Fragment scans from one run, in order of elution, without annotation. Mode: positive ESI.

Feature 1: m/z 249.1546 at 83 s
{[83.0839,32];[99.0414,35];[113.9601,43];[128.9848,47];[136.0707,100];[137.0704,39];[174.8890,4];[177.0857,28];[193.0758,40];[219.0240,27];[221.0705,43];[239.2401,46]}

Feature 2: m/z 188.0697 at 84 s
{[79.9681,19];[97.9714,19];[118.0631,15];[142.0607,15];[144.0764,13];[145.0765,14];[145.9465,16];[146.0597,55];[147.0557,10];[148.9978,12];[155.0639,14];[164.0601,18];[164.9397,10];[170.0567,15];[171.0589,16];[171.1057,9];[172.9725,16];[188.0682,100]}

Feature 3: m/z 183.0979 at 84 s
{[95.0469,24];[96.0488,30];[97.9675,44];[121.0675,24];[125.9907,25];[131.9730,25];[141.0862,25];[141.9568,79];[143.9591,23];[158.9696,24];[159.8808,23];[159.9702,100];[167.0719,26];[169.0860,28];[177.9752,32];[178.9901,26];[179.9835,31];[183.0990,100]}

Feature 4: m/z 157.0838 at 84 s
{[97.0626,11];[99.0408,9];[100.0264,13];[106.9907,14];[107.0894,10];[109.9596,15];[110.0409,9];[114.0301,10];[114.0874,9];[115.0449,11];[130.0050,12];[130.0707,11];[138.0754,9];[139.0673,9];[139.9692,13];[142.0559,10];[147.0316,15];[157.0827,100]}

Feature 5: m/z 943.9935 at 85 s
{[157.0854,68];[301.9343,41];[364.0758,40];[424.4220,45];[433.9391,35];[436.4730,61];[450.1339,35];[487.9960,40];[497.0709,37];[565.1735,35];[620.3126,38];[670.0439,39];[674.6056,56];[716.1122,56];[749.0982,46];[782.1373,40];[941.0474,48];[944.0017,100]}

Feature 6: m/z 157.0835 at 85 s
{[95.9709,16];[97.0586,20];[110.0680,22];[116.9719,18];[124.0503,30];[126.9676,16];[136.0043,22];[142.0891,18];[146.0402,28];[157.0835,100]}

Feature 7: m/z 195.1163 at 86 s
{[117.0923,21];[130.9951,26];[135.0467,16];[136.0722,100];[139.0699,16];[148.0264,18];[154.0829,15];[173.1974,12];[175.9263,20];[178.0738,19];[181.0652,17];[182.0429,7]}

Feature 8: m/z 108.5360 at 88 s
{[86.0487,9];[87.0036,100];[96.0117,15];[99.0150,79]}

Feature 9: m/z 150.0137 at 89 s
{[84.9606,55];[87.0400,45];[99.0090,51];[120.9764,55];[122.0238,79];[128.0247,46];[129.8735,10];[131.9226,24];[132.0056,83];[133.8314,21];[150.0140,100]}

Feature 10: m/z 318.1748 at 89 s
{[122.1029,35];[149.0560,42];[151.0943,48];[157.0878,31];[170.0696,64];[175.1624,54];[188.0695,100];[189.0683,48];[193.2000,50];[205.0986,96];[205.1301,41];[206.1042,34];[211.0342,40];[215.0294,41];[233.0845,31];[256.0521,31];[268.9470,31];[275.0811,38]}

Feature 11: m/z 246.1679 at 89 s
{[86.0948,47];[105.0686,44];[132.1008,49];[147.0580,35];[169.0911,36];[183.1172,48];[187.0956,36];[201.9819,39];[204.0638,48];[204.9978,36];[217.0718,36];[219.0209,37];[227.1410,45];[229.1511,100];[229.2009,35];[230.1710,49];[243.0430,44];[246.1655,53]}

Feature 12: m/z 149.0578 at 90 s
{[84.9624,54];[100.9550,72];[104.0077,56];[104.0551,97];[129.0412,90];[129.0818,18];[132.0041,94];[135.0461,56];[143.0313,100];[149.0608,65]}

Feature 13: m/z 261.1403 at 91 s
{[83.0838,29];[130.0472,42];[132.1010,69];[133.1034,34];[157.0454,27];[166.0674,33];[176.9877,28];[183.0849,36];[198.1075,38];[209.1583,29];[216.1326,34];[219.0032,32];[219.0503,36];[227.1260,32];[228.7647,36];[234.0688,31];[245.0678,35];[261.1371,100]}

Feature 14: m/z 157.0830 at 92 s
{[94.9976,6];[106.9865,21];[113.0324,28];[114.0895,16];[121.0223,17];[130.0774,20];[133.0576,32];[138.0426,23];[141.0861,18];[142.9695,28];[144.9946,22];[147.0653,34];[157.0856,100]}

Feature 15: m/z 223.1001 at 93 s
{[120.0777,58];[123.0801,34];[125.0729,18];[141.9611,56];[147.0387,34];[150.0502,34];[158.0060,15];[159.9701,43];[165.0520,51];[166.0865,100];[167.0705,58];[177.0976,48];[178.1187,53];[197.0793,37];[207.1422,46];[210.0333,52];[212.7646,39];[213.0808,44]}

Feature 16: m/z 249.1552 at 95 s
{[114.0875,11];[118.0018,12];[136.0368,14];[136.0727,100];[137.0740,13];[142.0868,23];[149.0950,11];[154.0878,15];[182.0993,13];[191.0812,22];[196.0622,15];[204.0839,12];[215.1288,12];[228.0320,11];[234.1543,22];[245.7345,17];[246.3114,9];[249.1542,16]}

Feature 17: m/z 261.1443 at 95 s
{[86.0931,71];[93.8792,81];[113.0960,80];[132.1000,99];[143.1004,71];[150.0261,67];[174.9837,67];[188.0732,87];[198.1041,80];[201.2116,66];[203.0770,67];[209.0609,77];[215.0559,54];[215.0763,54];[221.0381,79];[240.0280,63];[243.1177,93];[244.1130,100]}

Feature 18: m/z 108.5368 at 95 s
{[89.5053,40];[96.0060,27];[98.5121,100]}

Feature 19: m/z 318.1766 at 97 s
{[85.1035,25];[86.0985,23];[107.0688,29];[114.0958,23];[143.1002,27];[146.0611,19];[149.0511,27];[154.0826,23];[160.0717,24];[170.0612,19];[188.0713,68];[189.1185,21];[205.0964,100];[206.0992,23];[286.9639,24];[287.0177,19];[291.0598,21];[318.1789,19]}

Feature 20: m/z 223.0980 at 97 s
{[99.0427,41];[110.0637,50];[114.9680,29];[120.0773,100];[123.0470,32];[136.0783,37];[141.9554,38];[166.0827,69];[177.1120,41];[177.9755,35];[179.1123,29];[183.1118,29];[188.1220,34];[191.0831,44];[200.0428,36];[213.0227,37];[217.0718,31];[223.0957,53]}

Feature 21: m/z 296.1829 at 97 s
{[97.0664,66];[114.0896,70];[120.0794,43];[121.0529,42];[127.1131,43];[130.0457,64];[133.0988,47];[166.0902,57];[183.1028,100];[185.0185,44];[186.0881,49];[217.0806,52];[235.0948,45];[237.1016,49];[254.0456,45];[256.2716,42];[279.2345,49];[296.1794,43]}

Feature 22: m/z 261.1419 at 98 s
{[86.0974,48];[97.0997,40];[132.1067,75];[132.9796,36];[133.1081,41];[143.1073,37];[188.0620,53];[199.0095,39];[202.1175,50];[207.0191,44];[224.1221,44];[225.1530,42];[239.0954,38];[243.0378,52];[243.0708,41];[244.1187,100];[245.0634,62];[247.0447,39]}

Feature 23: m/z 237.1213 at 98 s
{[87.0455,80];[100.9969,55];[128.8966,51];[136.0714,92];[152.0364,69];[166.0854,76];[167.0859,80];[168.8507,68];[191.0892,85];[192.1017,90];[206.0820,74];[209.0634,59];[213.9434,39];[216.0595,39];[216.0829,100];[224.8250,12];[234.0687,68];[235.0826,41]}

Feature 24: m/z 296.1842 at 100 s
{[120.0774,29];[124.1078,23];[136.0705,28];[139.0535,24];[157.0979,24];[161.1173,25];[165.0955,21];[183.0986,100];[205.9795,29];[207.0536,21];[227.0513,23];[234.0629,27];[239.2418,41];[250.9439,25];[254.9274,22];[257.0743,23];[279.1383,48];[293.1699,19]}

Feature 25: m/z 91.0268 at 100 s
{[79.0194,38];[88.0247,83];[88.5244,100]}

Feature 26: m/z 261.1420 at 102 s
{[86.0985,17];[127.1109,17];[128.0337,18];[130.0554,23];[132.1013,41];[174.9834,15];[180.8725,16];[188.0675,15];[198.1090,33];[198.1327,16];[199.0796,16];[200.2087,17];[213.0343,21];[216.0391,18];[221.0706,15];[232.2354,18];[245.0856,18];[261.1385,100]}

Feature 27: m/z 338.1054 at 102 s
{[115.0853,58];[133.0781,50];[205.0844,53];[207.0391,57];[223.0845,55];[223.0915,52];[225.1105,100];[226.1174,56];[231.0524,64];[236.0895,55];[263.0914,55];[268.8621,50];[274.0994,51];[276.0446,57];[299.6757,53];[304.0967,58];[309.1684,51];[324.7463,57]}

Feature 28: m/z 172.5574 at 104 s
{[84.9605,16];[109.0981,15];[113.0978,25];[113.9598,22];[114.0912,100];[116.9824,6];[119.0598,31];[126.0573,22];[132.0070,20];[149.9405,16];[150.0140,20];[150.1036,24];[152.0877,17];[155.1081,19];[167.8961,12]}

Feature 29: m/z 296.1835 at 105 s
{[86.0948,17];[93.0737,19];[95.0499,16];[97.0976,21];[121.1032,16];[124.9928,28];[135.9669,21];[136.0679,18];[167.0832,17];[183.0971,100];[204.0579,19];[209.0518,17];[237.1565,17];[251.0160,21];[257.9256,17];[261.2084,17];[277.1056,18];[287.0445,20]}

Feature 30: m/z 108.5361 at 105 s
{[87.0062,60];[98.5138,100];[98.8705,15];[100.2391,19];[107.0214,53]}

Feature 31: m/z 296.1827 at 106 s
{[120.0795,26];[136.0692,20];[145.1239,25];[166.0188,22];[166.0803,20];[177.0142,26];[182.0858,23];[183.0982,100];[183.1235,23];[184.1017,48];[195.0474,31];[220.0932,30];[229.0716,18];[239.2358,32];[256.1445,22];[257.2473,34];[267.1635,26];[279.1216,19]}

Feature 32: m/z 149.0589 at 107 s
{[87.0437,48];[90.9839,41];[105.0360,8];[110.0138,41];[129.9800,33];[132.0097,34];[136.0529,13];[137.0262,45];[149.0569,100]}

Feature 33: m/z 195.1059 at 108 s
{[109.9617,12];[111.0274,19];[125.0241,12];[129.0232,15];[135.0426,14];[136.0437,15];[136.0705,100];[137.0740,31];[138.1034,15];[148.0137,20];[149.0973,16];[166.0317,20];[167.9763,12];[170.9575,18];[175.0388,16];[179.0832,14];[186.9353,13];[192.0276,20]}

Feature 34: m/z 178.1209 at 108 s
{[91.0730,64];[94.8989,56];[99.0744,70];[107.9944,45];[122.0195,67];[131.9684,57];[136.0740,87];[138.8801,66];[139.0113,40];[150.0167,61];[152.0709,64];[153.0383,74];[158.0661,59];[158.9646,44];[159.0881,79];[159.9688,52];[160.0693,51];[178.1225,100]}

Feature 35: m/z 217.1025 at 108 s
{[101.0569,25];[118.0558,32];[121.0268,26];[127.1110,24];[136.0715,39];[144.0786,23];[151.0479,29];[170.9757,25];[183.1012,27];[183.1469,28];[184.0439,31];[189.1160,23];[194.8393,36];[199.0854,35];[200.0009,23];[200.1330,33];[201.0734,29];[217.1008,100]}

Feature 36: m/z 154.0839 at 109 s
{[93.0451,74];[97.0684,100];[97.9970,77];[116.9675,85];[123.0383,81];[130.0163,62];[130.0390,45];[134.0132,78];[143.0076,62]}

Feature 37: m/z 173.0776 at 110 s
{[93.0743,21];[95.0829,22];[111.0210,25];[114.0939,100];[115.0875,8];[125.1553,18];[128.0158,17];[132.0058,23];[138.0286,30];[150.0051,25];[154.9451,15];[155.1103,17];[155.1357,7];[159.0624,9];[164.0015,12]}

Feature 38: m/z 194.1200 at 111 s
{[96.0409,38];[104.0705,42];[111.0901,34];[114.9063,28];[121.9865,31];[123.1220,38];[133.0736,36];[136.0726,100];[136.0992,33];[138.0706,35];[141.9729,37];[147.0388,41];[150.0113,38];[152.9546,27];[167.9299,35];[167.9736,34];[177.0062,47];[177.1067,35]}

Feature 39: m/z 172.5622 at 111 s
{[84.9606,20];[95.0790,36];[97.9871,32];[109.1024,57];[114.0905,100];[116.0813,47];[117.0384,49];[119.0145,45];[125.8813,17];[128.0360,45];[132.0071,42];[137.0564,40];[143.9958,100];[150.0137,44];[154.0728,36];[155.1034,32];[161.8826,28]}

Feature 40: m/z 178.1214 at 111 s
{[119.0427,90];[123.1154,84];[131.0360,88];[131.9683,52];[131.9980,58];[132.0163,60];[136.0784,55];[141.9563,72];[145.0449,27];[150.0113,85];[159.1024,69];[178.1181,100]}

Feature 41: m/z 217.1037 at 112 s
{[89.0563,21];[102.0645,35];[107.0872,29];[128.0742,32];[144.0777,78];[150.0623,14];[155.0736,30];[157.0927,27];[172.9488,31];[173.0874,33];[180.0766,23];[198.1047,38];[199.0974,41];[201.1098,49];[203.1418,23];[217.1059,100]}

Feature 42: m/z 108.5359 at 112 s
{[87.0047,63];[88.3355,23];[97.0272,70];[98.5136,100];[98.8251,20];[105.6460,16]}

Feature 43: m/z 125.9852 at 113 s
{[84.9587,100];[84.9706,39];[107.0831,38];[121.0070,54];[124.0523,65];[125.9838,32]}

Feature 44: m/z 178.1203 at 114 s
{[91.0559,80];[93.0451,85];[97.9891,80];[119.0513,76];[123.0602,74];[125.9794,70];[132.0035,73];[143.1026,68];[149.0244,8];[150.0165,78];[155.0044,55];[156.1027,100];[160.0742,65]}

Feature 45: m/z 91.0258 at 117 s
{[86.5455,6];[88.0261,100];[91.0275,59]}

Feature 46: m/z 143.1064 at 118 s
{[81.9804,20];[84.9594,58];[95.0422,28];[97.9714,27];[105.8771,31];[113.0979,17];[125.9835,27];[131.9912,5];[138.0169,29];[143.1079,100]}

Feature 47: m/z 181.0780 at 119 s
{[97.9699,28];[109.0694,19];[113.9433,17];[113.9632,15];[121.0948,17];[124.0540,18];[131.9702,31];[138.0429,17];[139.0607,17];[141.9562,20];[156.0931,15];[159.9675,55];[161.0696,19];[162.0019,22];[162.0449,18];[165.0588,16];[165.0853,16];[181.0744,100]}

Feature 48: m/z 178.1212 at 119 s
{[100.0803,32];[115.1154,39];[115.9744,30];[119.1015,36];[131.0180,35];[131.8339,42];[132.0063,38];[132.0782,31];[133.1037,51];[133.8294,28];[136.0694,53];[138.8334,30];[150.0141,41];[150.0360,30];[153.0410,39];[160.0042,42];[167.0426,51];[178.1221,100]}

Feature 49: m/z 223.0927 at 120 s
{[101.0571,59];[104.0505,69];[109.0964,88];[111.8649,90];[117.0602,71];[124.0461,56];[141.9520,56];[150.0652,95];[153.0336,67];[159.1103,81];[159.9663,72];[163.0841,53];[173.0094,74];[181.9198,55];[184.0577,73];[200.1137,100];[212.0669,76];[218.0429,71]}

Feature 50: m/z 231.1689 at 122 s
{[105.0346,50];[116.0815,67];[117.0731,38];[123.1200,51];[144.0652,44];[151.0774,50];[171.0356,18];[181.0414,50];[187.1449,35];[189.0834,48];[202.0642,63];[203.0261,50];[208.0132,31];[213.0086,46];[213.1160,56];[218.0486,68];[220.0581,56];[231.1671,100]}

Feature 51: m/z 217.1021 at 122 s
{[84.9607,37];[99.0429,50];[131.0021,36];[131.0339,49];[132.0919,33];[143.0648,47];[144.0795,35];[147.0318,41];[173.0826,70];[179.1021,37];[180.0211,47];[180.0744,32];[183.0987,39];[187.0660,56];[192.9987,40];[205.0934,42];[206.0682,31];[217.1026,100]}

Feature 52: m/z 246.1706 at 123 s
{[86.0949,20];[110.0764,19];[132.0271,67];[132.1009,15];[142.1389,15];[155.0986,14];[186.0856,21];[187.0941,31];[195.0892,21];[200.1199,24];[204.9225,15];[206.8421,15];[210.1516,25];[218.0132,16];[219.0652,18];[221.0291,22];[223.0226,19];[246.1735,100]}

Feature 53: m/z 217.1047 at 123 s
{[93.0720,49];[105.0320,47];[130.0685,44];[131.0065,32];[134.0984,42];[136.0831,45];[141.0956,44];[144.0780,100];[146.0835,47];[156.0805,41];[164.0754,47];[171.0849,38];[173.0405,62];[174.0960,31];[175.1073,50];[184.1113,38];[189.0805,32];[191.1389,47]}

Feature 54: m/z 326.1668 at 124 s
{[85.9935,19];[110.0868,13];[124.9730,17];[151.1530,13];[156.0752,28];[166.0890,17];[167.0887,15];[172.0352,17];[194.1269,14];[220.1110,19];[228.9093,16];[239.1971,19];[280.1601,55];[280.1922,18];[281.0913,13];[286.0456,15];[307.1810,15];[326.1653,100]}

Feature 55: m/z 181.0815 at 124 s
{[97.9680,61];[104.9974,46];[109.0609,48];[113.9623,58];[115.9807,62];[119.0874,50];[120.0839,66];[123.0427,46];[130.9974,58];[131.9730,50];[139.9645,51];[141.9643,44];[157.9712,50];[158.9722,57];[159.9653,100];[170.0646,47];[172.9778,58];[181.0818,79]}

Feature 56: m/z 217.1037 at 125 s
{[89.0113,38];[106.9557,33];[111.0440,32];[120.0076,49];[123.0845,45];[125.0929,37];[130.0888,49];[144.0795,59];[156.1002,43];[166.0648,39];[173.0587,43];[173.0793,33];[180.0714,42];[183.1040,41];[191.0288,37];[193.1060,42];[199.1021,33];[217.1026,100]}

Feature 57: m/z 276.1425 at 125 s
{[113.0937,56];[116.0326,100];[121.1054,34];[139.1026,33];[162.0405,71];[169.0471,34];[185.0564,29];[188.0648,32];[202.0882,36];[203.0881,32];[210.0361,29];[230.1343,32];[230.1532,31];[233.1391,31];[234.9760,38];[265.0620,44];[268.0902,32];[276.1414,49]}

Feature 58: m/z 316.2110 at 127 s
{[85.0364,49];[87.0530,56];[123.1155,39];[149.0585,64];[162.9924,43];[186.0611,45];[195.0474,41];[201.1241,41];[208.1104,44];[219.1240,39];[223.1294,46];[230.0414,41];[230.0746,44];[266.0729,44];[269.7888,48];[275.0845,51];[281.0412,42];[316.2105,100]}

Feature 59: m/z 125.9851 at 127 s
{[84.9562,90];[110.0367,100];[124.0502,87];[125.9817,80]}

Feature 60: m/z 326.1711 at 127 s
{[89.0718,10];[106.9352,12];[110.0746,11];[128.0721,10];[155.0318,11];[156.0722,19];[176.0793,11];[179.0434,11];[203.0563,11];[233.1029,11];[251.1393,10];[261.0483,13];[265.0074,10];[280.1633,45];[281.1474,12];[298.0472,10];[314.1593,12];[326.1708,100]}

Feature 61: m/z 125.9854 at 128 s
{[84.9613,100];[85.0688,40];[109.0651,55];[109.1004,61];[109.8742,26];[124.0370,60]}

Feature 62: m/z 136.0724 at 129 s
{[107.0852,25];[125.0062,37];[136.0744,100]}

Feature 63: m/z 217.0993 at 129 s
{[123.0823,30];[133.0598,36];[138.0963,26];[143.1121,27];[144.0782,63];[150.0551,31];[155.0415,30];[181.0798,27];[183.1012,50];[189.1021,27];[193.0121,25];[198.0823,28];[201.1098,28];[205.0161,26];[207.0248,30];[208.0845,31];[212.9469,25];[217.0990,100]}

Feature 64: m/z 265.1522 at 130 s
{[81.0686,62];[84.0834,86];[105.0666,70];[112.0876,69];[115.0768,62];[120.0779,100];[125.0618,71];[144.0840,80];[179.0618,58];[189.0748,64];[201.0056,67];[201.0282,69];[211.0631,58];[214.1413,64];[238.9848,89];[249.1162,57];[262.0736,62];[265.1497,88]}

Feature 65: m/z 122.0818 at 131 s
{[79.0172,35];[84.9622,36];[85.9603,24];[88.0222,34];[88.0296,41];[91.0263,52];[91.0938,7];[93.1045,13];[97.0283,41];[100.0323,64];[101.0089,14];[101.1348,16];[102.0349,29];[105.0829,8];[111.0386,100];[116.9954,30]}

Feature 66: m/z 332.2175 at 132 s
{[114.1024,48];[129.1001,99];[137.0604,58];[139.0445,49];[142.0324,48];[146.0644,45];[149.0608,67];[160.0771,50];[175.1154,48];[178.0899,45];[191.0621,50];[221.1329,43];[244.0425,47];[264.0632,44];[276.1113,44];[291.0265,43];[322.1373,50];[332.2133,100]}

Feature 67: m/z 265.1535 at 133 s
{[104.0544,22];[105.0708,18];[106.0552,21];[120.0492,26];[120.0825,100];[121.1056,17];[129.9870,16];[131.0453,20];[133.0807,16];[145.0499,23];[159.1001,17];[167.1068,18];[205.1076,16];[221.1889,16];[227.1054,20];[241.1474,17];[244.1013,23];[249.0991,24]}

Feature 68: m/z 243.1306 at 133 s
{[84.0434,28];[86.0963,42];[95.0501,32];[129.0670,39];[130.0686,31];[143.1100,39];[152.0710,28];[163.0281,30];[184.1249,33];[193.1284,30];[197.1284,70];[197.1672,29];[224.0749,32];[225.1444,46];[226.0910,28];[227.0784,26];[233.0757,26];[243.1319,100]}

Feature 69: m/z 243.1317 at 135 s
{[86.0978,30];[88.0724,25];[129.0643,24];[132.0996,71];[145.0498,24];[153.0801,24];[154.0778,24];[181.1241,24];[196.9120,26];[197.1285,100];[208.0991,28];[210.1372,29];[219.0417,25];[224.0777,26];[225.1115,33];[231.0950,32];[241.1596,27];[243.1303,59]}

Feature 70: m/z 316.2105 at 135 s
{[95.0481,18];[107.0730,18];[114.0938,19];[132.0278,20];[149.0589,46];[159.0665,16];[199.0294,21];[201.0086,15];[204.0356,17];[209.0784,30];[216.1209,51];[217.1364,18];[221.1089,17];[221.1888,21];[227.0843,17];[237.0651,21];[314.2790,16];[316.2111,100]}

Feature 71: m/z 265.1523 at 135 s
{[120.0807,100];[121.0903,39];[129.1045,57];[145.0641,45];[153.0506,39];[153.0727,43];[161.0593,42];[167.0861,51];[190.0932,48];[195.0099,39];[200.1499,41];[204.9566,48];[219.1535,44];[220.0461,40];[223.0891,46];[228.1490,41];[228.7739,56];[249.0770,39]}

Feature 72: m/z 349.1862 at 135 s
{[109.0672,23];[148.0699,23];[160.1247,23];[173.0432,22];[185.0769,66];[186.0937,26];[187.0821,24];[197.1520,24];[221.0942,27];[247.0669,24];[249.1177,24];[252.0947,23];[253.1405,24];[254.9307,22];[318.1675,30];[319.1007,23];[321.1280,23];[349.1829,100]}

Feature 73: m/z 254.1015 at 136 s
{[121.1100,46];[134.0985,52];[136.0749,53];[151.1458,47];[165.0573,50];[182.0940,100];[190.1673,58];[190.9659,47];[191.0730,44];[196.0678,60];[208.0676,52];[208.0943,73];[213.0376,55];[214.0834,43];[217.1864,43];[228.1731,51];[237.2280,44];[245.0620,51]}

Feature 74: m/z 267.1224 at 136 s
{[120.0796,45];[123.0935,38];[151.0823,53];[167.0168,41];[179.0594,37];[197.0879,45];[205.0734,33];[207.0996,33];[209.0811,42];[209.1192,41];[215.1084,39];[231.1374,40];[249.1035,35];[249.1278,47];[250.1153,70];[254.0746,35];[257.0905,39];[267.1192,100]}

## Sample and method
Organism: Homo sapiens
Mass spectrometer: maXis
Study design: Forensic study of skin chemistry from swabs of volunteers' hands (fingers and palm) and of their personal objects such as phones, keys and wallets. Samples come from many healthy volunteers, analysed by LC-MS/MS.
Sample: material: skin swab, ring finger; clinical group: healthy; extract: ethanol-water (1:1); method: C18 reverse phase, ESI positive, maXis Impact HD
Data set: Forensic study, swabs of hands and objects, 80 volunteers.
Repository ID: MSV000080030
